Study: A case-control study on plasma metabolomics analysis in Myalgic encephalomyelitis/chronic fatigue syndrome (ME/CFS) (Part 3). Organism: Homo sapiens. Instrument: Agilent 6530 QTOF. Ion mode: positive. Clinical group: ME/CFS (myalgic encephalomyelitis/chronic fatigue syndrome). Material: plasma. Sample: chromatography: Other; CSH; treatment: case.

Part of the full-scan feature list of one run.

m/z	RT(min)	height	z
122.064	2.33	1.3e4	-
359.279	2.34	1.1e4	-
410.262	2.36	1.3e4	-
286.229	2.48	1.2e4	1
369.382	2.51	3.0e4	-
350.304	2.81	1.1e4	-
374.325	2.83	2.1e4	1
357.299	2.83	1.7e4	1
122.060	2.85	1.2e4	-
473.429	2.88	6.2e4	1
430.364	2.88	5.1e4	1
228.196	2.88	3.3e4	-
487.445	2.88	2.1e4	1
208.168	2.88	1.1e4	-
425.197	2.92	1.8e4	-
122.061	2.93	1.3e4	-
345.299	2.94	3.7e4	1
327.288	2.94	1.2e4	1
518.368	2.96	4.4e5	1
588.447	2.96	1.7e5	1
545.378	2.96	7.2e4	1
602.462	2.96	7.2e4	1
523.324	2.96	7.1e4	1
501.341	2.96	1.9e4	1
441.321	2.96	1.3e4	-
574.431	2.96	1.3e4	1
560.411	2.96	1.3e4	1
122.059	2.96	1.1e4	-
473.430	3.01	6.0e4	1
430.364	3.01	4.3e4	1
228.196	3.01	3.3e4	1
244.190	3.01	1.9e4	1
487.446	3.01	1.9e4	1
408.307	3.01	1.1e4	1
345.299	3.03	3.4e5	1
367.281	3.03	2.8e5	1
362.325	3.03	2.0e5	1
711.573	3.03	5.5e4	1
327.288	3.03	5.4e4	1
522.879	3.03	4.1e4	1
714.603	3.03	2.9e4	1
741.615	3.03	1.4e4	1
389.336	3.03	1.3e4	-
713.595	3.03	1.2e4	-
301.141	3.04	1.8e4	1
532.901	3.04	1.3e4	1
380.278	3.04	1.2e4	-
546.917	3.05	2.0e4	-
432.403	3.05	2.0e4	1
446.418	3.05	1.9e4	1
239.224	3.08	3.6e4	-
253.240	3.08	1.1e4	1
122.061	3.09	1.2e4	-
211.193	3.10	1.0e5	1
225.208	3.10	9.9e4	1
425.197	3.10	1.8e4	1
439.212	3.10	1.7e4	-
241.221	3.10	1.3e4	1
500.430	3.12	5.1e4	-
284.295	3.14	2.2e4	1
371.314	3.14	1.0e4	-
381.299	3.15	4.7e5	1
443.347	3.15	1.6e5	1
399.309	3.15	1.2e5	1
547.925	3.15	1.3e4	-
421.291	3.15	6.4e5	1
437.265	3.15	1.8e4	1
236.167	3.15	1.3e4	-
416.336	3.16	1.1e6	1
339.288	3.16	7.2e4	1
413.266	3.16	2.4e4	1
811.568	3.16	1.1e4	1
500.429	3.19	6.1e4	1
486.413	3.19	4.3e4	1
458.384	3.19	1.8e4	-
472.398	3.20	2.1e4	1
340.392	3.20	1.5e4	1
550.928	3.22	1.5e4	-
310.310	3.22	1.1e4	1
300.288	3.24	1.3e4	1
576.417	3.25	2.8e4	1
489.312	3.25	1.5e4	-
590.432	3.25	1.2e4	1
122.065	3.26	1.2e4	-
561.948	3.27	2.5e4	-
359.315	3.27	1.4e4	1
628.194	3.30	1.0e4	-
563.943	3.32	1.3e5	1
659.479	3.41	1.4e4	2
568.426	3.42	3.8e4	1
637.467	3.43	1.2e4	2
391.283	3.44	6.4e5	1
478.388	3.44	4.6e5	1
492.404	3.44	1.6e5	1
803.542	3.44	1.1e5	1
413.265	3.44	8.7e4	1
435.321	3.44	7.0e4	1
149.023	3.44	4.1e4	1
464.373	3.44	3.5e4	1
450.356	3.44	1.7e4	1
